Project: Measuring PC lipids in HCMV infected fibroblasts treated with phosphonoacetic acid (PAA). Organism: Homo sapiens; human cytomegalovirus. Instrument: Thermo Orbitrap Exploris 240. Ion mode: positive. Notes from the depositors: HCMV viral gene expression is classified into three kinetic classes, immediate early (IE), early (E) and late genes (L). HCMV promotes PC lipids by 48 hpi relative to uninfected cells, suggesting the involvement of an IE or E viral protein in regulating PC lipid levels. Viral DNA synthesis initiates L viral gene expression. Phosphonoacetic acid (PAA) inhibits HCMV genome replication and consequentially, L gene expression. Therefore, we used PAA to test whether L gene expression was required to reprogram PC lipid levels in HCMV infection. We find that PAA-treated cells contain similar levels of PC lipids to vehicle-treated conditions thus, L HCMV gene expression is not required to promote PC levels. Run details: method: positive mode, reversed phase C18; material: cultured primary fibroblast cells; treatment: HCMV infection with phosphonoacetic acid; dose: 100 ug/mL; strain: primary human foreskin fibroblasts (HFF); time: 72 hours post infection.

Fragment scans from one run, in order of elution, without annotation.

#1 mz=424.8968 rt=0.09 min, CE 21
strong (>30%): 424.898 203.085 158.964
medium (5-30%): 418.328 418.190 262.328 97.896 90.977 74.996 62.036

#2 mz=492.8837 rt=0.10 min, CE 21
strong (>30%): 203.085 102.128
medium (5-30%): 492.884 356.911 158.964

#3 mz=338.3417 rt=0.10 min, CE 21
strong (>30%): 338.342 202.078
medium (5-30%): 325.244 324.187 270.923 243.852 107.983 50.896

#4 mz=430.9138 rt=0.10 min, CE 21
strong (>30%): 202.078 158.964 98.984
medium (5-30%): 423.832 403.465 278.182 203.085 201.919 103.942 62.897

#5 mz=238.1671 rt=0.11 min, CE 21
strong (>30%): 238.167 202.078
medium (5-30%): 203.084 157.933 132.089 131.086 59.033

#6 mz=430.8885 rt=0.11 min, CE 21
strong (>30%): 202.078 158.964
medium (5-30%): 379.241 341.673 203.083 186.009 117.978 115.017 98.984 78.050

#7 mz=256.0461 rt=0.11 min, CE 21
strong (>30%): 256.046 202.078 194.009
medium (5-30%): 251.972 203.082

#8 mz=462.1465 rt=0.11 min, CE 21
strong (>30%): 202.078
medium (5-30%): 401.799 395.724 332.719 275.258 203.083 195.770

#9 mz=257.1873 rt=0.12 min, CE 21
strong (>30%): 257.188 202.078
medium (5-30%): 176.961

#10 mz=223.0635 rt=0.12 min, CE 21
strong (>30%): 223.063 202.078
medium (5-30%): 203.084 125.836 67.049 65.067

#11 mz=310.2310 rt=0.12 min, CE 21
strong (>30%): 310.231 207.186 202.078
medium (5-30%): 301.292 288.897 203.084

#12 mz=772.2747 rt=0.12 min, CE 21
strong (>30%): 202.078
medium (5-30%): 772.271 764.525 582.634 553.534 221.085 203.085 104.069 104.064 93.058

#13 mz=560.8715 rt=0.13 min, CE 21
strong (>30%): 202.078
medium (5-30%): 560.869 552.979 288.923 158.964 156.143 116.159 67.898 64.939

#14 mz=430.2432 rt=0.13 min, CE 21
strong (>30%): 202.078 158.964
medium (5-30%): 238.284 203.085 94.081 78.983

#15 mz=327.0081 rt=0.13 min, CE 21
strong (>30%): 202.078
medium (5-30%): 323.169 167.852 143.129 135.838 96.065

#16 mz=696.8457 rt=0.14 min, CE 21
strong (>30%): 202.078
medium (5-30%): 408.236 330.364 203.085 173.163 161.863

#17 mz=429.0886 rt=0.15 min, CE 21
strong (>30%): 429.088 359.028
medium (5-30%): 392.354 376.301 341.017 337.381 293.845 289.683 267.709 115.049

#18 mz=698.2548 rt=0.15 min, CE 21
strong (>30%): 679.827 663.677 358.160 351.145 340.875 206.182 145.084 111.061

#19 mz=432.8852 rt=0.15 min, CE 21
strong (>30%): 432.884 98.984 96.069 87.982 52.044

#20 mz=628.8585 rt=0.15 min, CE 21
strong (>30%): 439.193 207.839 170.917 170.886 109.034 85.071 68.904

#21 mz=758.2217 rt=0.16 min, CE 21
strong (>30%): 758.221
medium (5-30%): 503.107 429.089 415.037 359.028 355.070 341.018 299.062 281.051 221.084

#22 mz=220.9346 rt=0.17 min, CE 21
strong (>30%): 210.043 203.107 162.129 90.977

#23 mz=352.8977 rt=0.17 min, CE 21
strong (>30%): 215.768 179.768 93.362 90.389 84.428 73.345 61.147 52.568 50.820 50.458

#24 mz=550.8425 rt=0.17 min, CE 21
strong (>30%): 203.085
medium (5-30%): 517.035 424.514 273.942 183.916 121.887

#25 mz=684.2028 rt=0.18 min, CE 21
strong (>30%): 684.203 429.089 203.085
medium (5-30%): 359.028 355.071 341.018 239.095 225.043 221.085 73.047

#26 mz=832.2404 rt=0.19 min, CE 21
strong (>30%): 832.240 355.070
medium (5-30%): 429.090 415.036 359.028 299.062 281.052 239.095 221.085 149.045

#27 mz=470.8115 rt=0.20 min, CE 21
strong (>30%): 203.085
medium (5-30%): 453.784 381.802 363.792 342.345 322.119 250.143 245.233 213.247 173.882

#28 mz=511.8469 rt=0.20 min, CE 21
strong (>30%): 470.127 350.123 207.613 189.413 137.787 122.823 92.086 66.831 63.674

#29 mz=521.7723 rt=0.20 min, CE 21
strong (>30%): 391.433 269.380 256.343 228.861 197.398 106.016 83.707 73.429 70.538

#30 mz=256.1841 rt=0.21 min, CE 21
strong (>30%): 256.184
medium (5-30%): 194.009
weak (<5%): 230.181 179.996 118.865 113.983 89.880 63.934
